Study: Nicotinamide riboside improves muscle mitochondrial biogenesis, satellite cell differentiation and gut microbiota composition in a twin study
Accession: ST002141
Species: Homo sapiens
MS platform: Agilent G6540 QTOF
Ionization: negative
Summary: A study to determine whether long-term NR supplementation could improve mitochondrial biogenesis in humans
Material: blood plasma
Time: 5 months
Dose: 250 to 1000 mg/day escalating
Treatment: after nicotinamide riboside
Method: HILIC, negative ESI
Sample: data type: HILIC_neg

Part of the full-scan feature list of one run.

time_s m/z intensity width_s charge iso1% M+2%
111 691.001 9.1e2 32 - - -
111 826.999 9.0e2 12 - - -
111 414.992 8.8e2 6 - - -
111 643.005 8.7e2 10 - - -
111 593.005 8.5e2 7 - - -
111 663.003 8.0e2 17 - - -
111 292.989 8.0e2 15 - - -
111 330.999 8.0e2 10 - - -
112 368.990 1.1e3 11 - - -
112 556.993 1.1e3 15 - - -
112 500.999 1.1e3 10 - - -
112 516.997 1.0e3 23 - - -
112 484.996 1.0e3 26 - - -
112 406.995 9.9e2 26 - - -
112 558.995 9.6e2 39 - - -
112 614.999 8.8e2 34 - - -
112 737.007 8.0e2 7 - - -
112 547.002 1.1e3 12 - - -
112 450.997 1.1e3 3 - - -
112 544.997 1.0e3 31 - - -
112 352.988 1.0e3 6 - - -
112 384.995 1.0e3 5 - - -
112 496.997 1.0e3 17 - - -
112 258.999 9.7e2 32 - - -
112 600.998 9.3e2 40 - - -
112 604.995 9.2e2 12 - - -
112 252.992 8.6e2 7 - - -
112 553.003 8.2e2 5 - - -
112 839.002 8.2e2 25 - - -
112 474.997 8.0e2 15 - - -
113 478.997 1.2e3 39 - - -
113 446.993 1.1e3 13 - - -
113 532.994 1.1e3 7 - - -
113 519.004 1.0e3 6 - - -
113 424.995 9.7e2 16 - - -
113 304.994 9.4e2 17 - - -
113 454.992 8.6e2 5 - - -
113 87.008 8.3e2 6 - - -
113 312.992 8.2e2 15 - - -
113 284.999 8.2e2 9 - - -
114 505.001 1.1e3 4 - - -
114 570.997 1.1e3 34 - - -
114 340.999 1.0e3 9 - - -
114 346.997 1.0e3 21 - - -
114 783.003 9.4e2 52 - - -
114 683.005 9.0e2 8 - - -
114 290.998 8.8e2 12 - - -
114 482.997 1.3e3 21 - - -
114 418.999 1.2e3 8 - - -
114 522.997 1.1e3 35 - - -
114 396.992 1.1e3 20 - - -
114 599.000 9.2e2 34 - - -
114 635.000 8.5e2 14 - - -
114 749.012 8.4e2 7 - - -
114 622.990 8.3e2 10 - - -
114 943.013 8.0e2 11 - - -
115 540.994 1.1e3 39 - - -
115 436.994 1.0e3 2 - - -
115 616.998 1.0e3 24 - - -
115 651.005 9.7e2 8 - - -
115 400.994 9.6e2 17 - - -
115 743.006 9.4e2 51 - - -
115 665.004 8.7e2 14 - - -
115 825.015 8.7e2 6 - - -
115 563.006 8.5e2 4 - - -
115 679.005 8.3e2 12 - - -
115 697.003 8.1e2 7 - - -
115 575.000 9.8e2 15 - - -
115 426.990 9.6e2 7 - - -
115 226.991 9.5e2 10 - - -
115 499.004 9.1e2 4 - - -
115 412.991 8.7e2 4 - - -
116 560.994 8.2e2 9 - - -
117 336.988 1.1e3 5 - - -
117 467.000 1.1e3 9 - - -
117 749.000 9.7e2 24 - - -
117 652.997 9.1e2 54 - - -
117 638.998 8.4e2 10 - - -
117 753.004 8.3e2 29 - - -
117 250.991 8.0e2 9 - - -
117 460.998 8.8e2 21 - - -
117 707.004 8.5e2 20 - - -
117 480.991 8.4e2 7 - - -
117 729.002 8.2e2 13 - - -
118 480.998 1.1e3 28 - - -
118 605.000 1.1e3 28 - - -
118 637.002 1.0e3 75 - - -
118 476.997 9.9e2 9 - - -
118 722.997 8.8e2 10 - - -
118 807.001 8.7e2 22 - - -
118 866.999 8.5e2 13 - - -
118 507.000 8.5e2 5 - - -
118 819.006 8.2e2 12 - - -
118 873.015 8.0e2 5 - - -
119 418.993 1.0e3 19 - - -
119 344.987 1.0e3 7 - - -
119 581.007 9.7e2 4 - - -
119 542.998 9.6e2 12 - - -
119 384.996 9.5e2 5 - - -
119 528.995 9.5e2 18 - - -
119 388.994 9.2e2 12 - - -
119 439.000 8.9e2 6 - - -
119 404.994 8.4e2 15 - - -
119 703.000 8.2e2 53 - - -
119 380.995 8.0e2 23 - - -
120 775.006 8.0e2 22 - - -
120 498.997 1.2e3 23 - - -
120 751.005 1.0e3 39 - - -
120 857.001 9.2e2 31 - - -
120 428.995 8.8e2 10 - - -
121 332.997 1.1e3 29 - - -
121 572.996 9.7e2 12 - - -
121 529.001 9.5e2 6 - - -
121 390.994 9.2e2 7 - - -
121 493.000 8.7e2 6 - - -
122 568.999 1.2e3 14 - - -
122 295.028 1.0e3 2 - - -
122 514.995 1.0e3 7 - - -
122 336.993 9.9e2 18 - - -
122 520.994 9.8e2 48 - - -
122 504.997 9.5e2 6 - - -
122 462.995 9.3e2 10 - - -
122 713.005 8.9e2 54 - - -
122 580.993 8.3e2 4 - - -
122 322.999 8.2e2 6 - - -
122 773.004 8.0e2 19 - - -
122 534.997 1.1e3 33 - - -
122 316.987 1.0e3 5 - - -
122 564.999 9.7e2 25 - - -
122 366.994 8.1e2 23 - - -
123 386.993 1.2e3 42 - - -
123 546.997 1.1e3 31 - - -
123 590.995 1.1e3 16 - - -
123 458.996 8.7e2 8 - - -
123 693.002 8.4e2 36 - - -
123 550.991 9.3e2 3 - - -
124 344.981 1.2e3 11 - - -
124 683.000 1.0e3 7 - - -
124 553.000 9.0e2 16 - - -
124 797.005 8.3e2 28 - - -
125 318.985 1.2e3 19 - - -
125 268.986 1.2e3 19 - - -
125 296.997 9.3e2 26 - - -
125 789.006 7.9e2 31 - - -
125 314.988 1.2e3 6 - - -
125 341.001 1.1e3 13 - - -
125 394.988 9.2e2 12 - - -
125 660.998 8.9e2 58 - - -
125 725.003 8.8e2 11 - - -
125 486.996 8.6e2 7 - - -
125 761.004 8.2e2 45 - - -
125 737.003 8.2e2 23 - - -
126 282.997 9.5e2 21 - - -
126 700.996 8.8e2 11 - - -
126 584.999 8.6e2 9 - - -
126 602.996 8.4e2 7 - - -
126 825.005 8.2e2 24 - - -
126 727.004 1.0e3 26 - - -
127 324.993 1.1e3 23 - - -
127 532.998 9.9e2 19 - - -
127 681.001 9.7e2 16 - - -
127 430.995 9.3e2 13 - - -
127 354.988 9.0e2 5 - - -
127 571.002 8.9e2 20 - - -
127 719.010 8.1e2 17 - - -
128 504.997 9.9e2 8 - - -
128 697.000 9.8e2 6 - - -
128 512.997 9.1e2 30 - - -
128 638.992 8.0e2 15 - - -
128 350.991 1.2e3 23 - - -
128 426.985 1.0e3 6 - - -
128 568.997 9.5e2 9 - - -
128 669.008 8.9e2 8 - - -
128 370.995 8.8e2 13 - - -
128 492.995 8.7e2 22 - - -
129 422.998 1.0e3 24 - - -
129 510.997 9.1e2 30 - - -
129 653.003 8.8e2 5 - - -
129 462.997 8.6e2 22 - - -
129 715.000 9.5e2 66 - - -
129 705.004 8.8e2 54 - - -
129 259.003 8.4e2 12 - - -
130 416.989 1.0e3 4 - - -
130 641.002 8.0e2 12 - - -
131 613.007 1.2e3 6 - - -
131 456.992 1.2e3 25 - - -
131 547.005 1.0e3 10 - - -
131 352.994 9.1e2 7 - - -
131 420.999 8.9e2 12 - - -
131 316.993 8.8e2 13 - - -
131 849.005 8.0e2 26 - - -
131 582.998 1.1e3 32 - - -
131 655.001 9.7e2 28 - - -
131 334.988 9.7e2 3 - - -
131 436.998 9.3e2 9 - - -
132 401.001 1.1e3 4 - - -
132 711.010 8.6e2 7 - - -
132 354.993 8.1e2 8 - - -
132 729.009 8.0e2 6 - - -
132 853.009 7.9e2 11 - - -
133 374.990 1.2e3 12 - - -
133 441.000 1.0e3 5 - - -
133 672.996 9.2e2 12 - - -
133 494.996 9.1e2 18 - - -
133 468.990 9.0e2 8 - - -
133 412.993 8.9e2 14 - - -
133 283.001 8.9e2 6 - - -
133 355.001 8.5e2 5 - - -
133 646.996 8.3e2 6 - - -
133 424.991 1.2e3 15 - - -
133 538.994 1.1e3 26 - - -
133 262.993 1.0e3 74 - - -
133 392.988 9.9e2 12 - - -
133 496.999 9.6e2 15 - - -
133 524.996 9.6e2 48 - - -
133 236.980 9.0e2 28 - - -
133 226.994 8.6e2 24 - - -
133 476.989 8.5e2 14 - - -
133 517.000 8.0e2 4 - - -
134 450.992 1.3e3 23 - - -
134 432.997 1.1e3 35 - - -
134 606.997 9.0e2 15 - - -
134 250.993 8.7e2 13 - - -
134 793.007 8.2e2 33 - - -
134 300.992 1.2e3 23 - - -
134 452.995 1.0e3 23 - - -
134 449.003 1.0e3 7 - - -
134 647.001 9.3e2 9 - - -
134 414.998 9.1e2 18 - - -
134 642.994 8.5e2 20 - - -
134 576.996 8.5e2 12 - - -
135 482.997 1.0e3 9 - - -
135 618.996 9.3e2 7 - - -
135 302.988 9.0e2 9 - - -
135 600.998 8.8e2 9 - - -
135 526.996 8.6e2 15 - - -
135 673.006 8.3e2 6 - - -
136 244.989 1.3e3 15 - - -
136 362.989 1.1e3 15 - - -
136 342.989 1.0e3 8 - - -
136 368.995 1.0e3 4 - - -
136 366.992 1.0e3 12 - - -
136 628.999 1.0e3 50 - - -
136 324.992 1.0e3 26 - - -
136 572.992 9.0e2 9 - - -
136 898.996 8.9e2 14 - - -
137 508.995 1.1e3 23 - - -
137 516.996 9.1e2 8 - - -
137 574.995 8.4e2 23 - - -
137 372.995 9.8e2 23 - - -
137 504.999 9.1e2 6 - - -
137 413.002 8.1e2 3 - - -
137 588.995 8.1e2 18 - - -
138 344.985 1.1e3 11 - - -
138 348.993 9.5e2 9 - - -
138 256.985 9.1e2 2 - - -
138 512.994 8.4e2 13 - - -
138 766.998 7.9e2 29 - - -
139 400.992 1.1e3 14 - - -
139 378.998 1.1e3 18 - - -
139 608.997 8.8e2 13 - - -
139 679.000 8.3e2 17 - - -
139 502.998 1.0e3 10 - - -
139 651.004 9.4e2 11 - - -
139 476.999 8.7e2 32 - - -
139 480.999 8.3e2 12 - - -
140 518.995 1.1e3 4 - - -
140 487.000 1.1e3 20 - - -
140 614.994 9.7e2 22 - - -
140 632.998 9.1e2 17 - - -
140 569.001 1.1e3 26 - - -
140 602.989 1.0e3 12 - - -
140 514.999 9.4e2 18 - - -
140 597.003 8.1e2 3 - - -
141 404.992 1.1e3 17 - - -
141 488.994 1.0e3 24 - - -
141 556.992 8.7e2 9 - - -
141 677.006 8.7e2 12 - - -
141 496.993 8.1e2 16 - - -
142 183.015 1.2e3 5 - - -
142 472.997 9.3e2 18 - - -
142 306.996 8.8e2 10 - - -
142 568.994 8.0e2 8 - - -
142 721.001 8.0e2 28 - - -
143 736.998 8.5e2 11 - - -
144 641.001 9.8e2 46 - - -
144 704.994 9.6e2 9 - - -
144 620.996 9.3e2 21 - - -
144 226.993 8.4e2 7 - - -
144 368.990 1.2e3 29 - - -
144 645.000 1.1e3 18 - - -
144 402.996 9.9e2 29 - - -
144 370.996 9.8e2 13 - - -
144 344.988 9.7e2 2 - - -
145 296.999 8.8e2 11 - - -
145 482.992 8.4e2 6 - - -
145 422.993 8.1e2 6 - - -
145 522.997 1.1e3 5 - - -
145 514.994 1.0e3 18 - - -
145 462.993 9.1e2 18 - - -
145 691.004 8.5e2 7 - - -
145 827.006 8.0e2 13 - - -
146 424.987 8.9e2 9 - - -
146 372.995 8.2e2 6 - - -
147 428.997 1.0e3 39 - - -
147 711.005 9.8e2 12 - - -
147 348.996 9.6e2 7 - - -
147 650.994 8.4e2 6 - - -
147 318.989 1.2e3 12 - - -
147 502.998 1.2e3 17 - - -
147 332.996 1.1e3 6 - - -
147 540.992 1.0e3 20 - - -
147 611.004 8.0e2 10 - - -
148 286.991 9.8e2 6 - - -
148 388.996 9.4e2 40 - - -
148 450.992 9.3e2 5 - - -
148 250.994 8.7e2 23 - - -
148 819.007 8.1e2 37 - - -
148 382.996 1.0e3 68 - - -
148 458.994 9.7e2 9 - - -
148 118.992 9.3e2 8 - - -
148 531.001 8.5e2 4 - - -
148 643.003 8.5e2 9 - - -
148 831.011 8.1e2 13 - - -
148 603.000 8.1e2 23 - - -
148 769.000 8.0e2 31 - - -
149 536.999 1.1e3 35 - - -
149 685.004 1.1e3 8 - - -
149 566.998 9.9e2 21 - - -
149 518.999 8.7e2 8 - - -
149 675.000 8.1e2 12 - - -
150 426.990 1.2e3 21 - - -
150 416.999 1.2e3 10 - - -
150 390.998 1.2e3 35 - - -
150 340.996 1.2e3 9 - - -
150 689.003 1.1e3 5 - - -
150 338.992 1.0e3 14 - - -
150 593.000 1.0e3 42 - - -
150 506.992 1.0e3 31 - - -
150 360.991 9.4e2 13 - - -
150 679.009 9.3e2 7 - - -
150 256.986 9.1e2 17 - - -
150 512.994 8.9e2 18 - - -
150 556.996 8.6e2 10 - - -
150 683.003 8.4e2 19 - - -
150 342.987 8.2e2 18 - - -
150 398.997 8.2e2 13 - - -
150 801.011 7.9e2 13 - - -
150 532.996 1.2e3 26 - - -
150 423.000 1.2e3 10 - - -
150 649.008 1.1e3 3 - - -
150 502.991 1.1e3 12 - - -
150 591.000 1.0e3 3 - - -
150 550.999 1.0e3 32 - - -
150 578.998 1.0e3 20 - - -
150 424.994 1.0e3 12 - - -
150 680.999 9.9e2 18 - - -
150 677.001 9.8e2 24 - - -
150 292.990 9.8e2 4 - - -
150 631.000 9.7e2 25 - - -
150 498.997 9.6e2 13 - - -
150 576.999 9.4e2 24 - - -
150 516.998 9.4e2 37 - - -
150 580.995 9.4e2 11 - - -
150 412.992 9.2e2 13 - - -
150 666.999 9.1e2 68 - - -
150 302.990 9.0e2 11 - - -
150 478.999 8.9e2 9 - - -
150 751.002 8.6e2 11 - - -
150 673.004 8.5e2 10 - - -
150 464.990 8.4e2 5 - - -
150 661.003 8.1e2 12 - - -
150 190.995 8.1e2 11 - - -
150 526.997 8.0e2 20 - - -
151 394.994 1.2e3 18 - - -
151 466.995 1.2e3 31 - - -
151 354.998 1.1e3 5 - - -
151 687.007 1.0e3 9 - - -
151 555.000 1.0e3 21 - - -
151 392.993 1.0e3 7 - - -
151 256.991 9.9e2 6 - - -
151 258.999 9.9e2 21 - - -
151 484.997 9.7e2 19 - - -
151 809.008 9.5e2 30 - - -
151 487.003 9.1e2 11 - - -
151 699.006 9.0e2 17 - - -
151 549.005 8.7e2 3 - - -
151 547.003 8.3e2 10 - - -
151 534.994 8.3e2 18 - - -
151 442.994 8.1e2 37 - - -
151 334.992 1.2e3 15 - - -
151 415.000 1.1e3 10 - - -
151 446.996 1.1e3 28 - - -
151 617.000 1.0e3 55 - - -
151 582.997 1.0e3 7 - - -
151 344.990 9.5e2 7 - - -
151 595.004 9.1e2 13 - - -
151 562.998 9.0e2 19 - - -
151 560.999 8.8e2 16 - - -
151 296.997 8.6e2 30 - - -
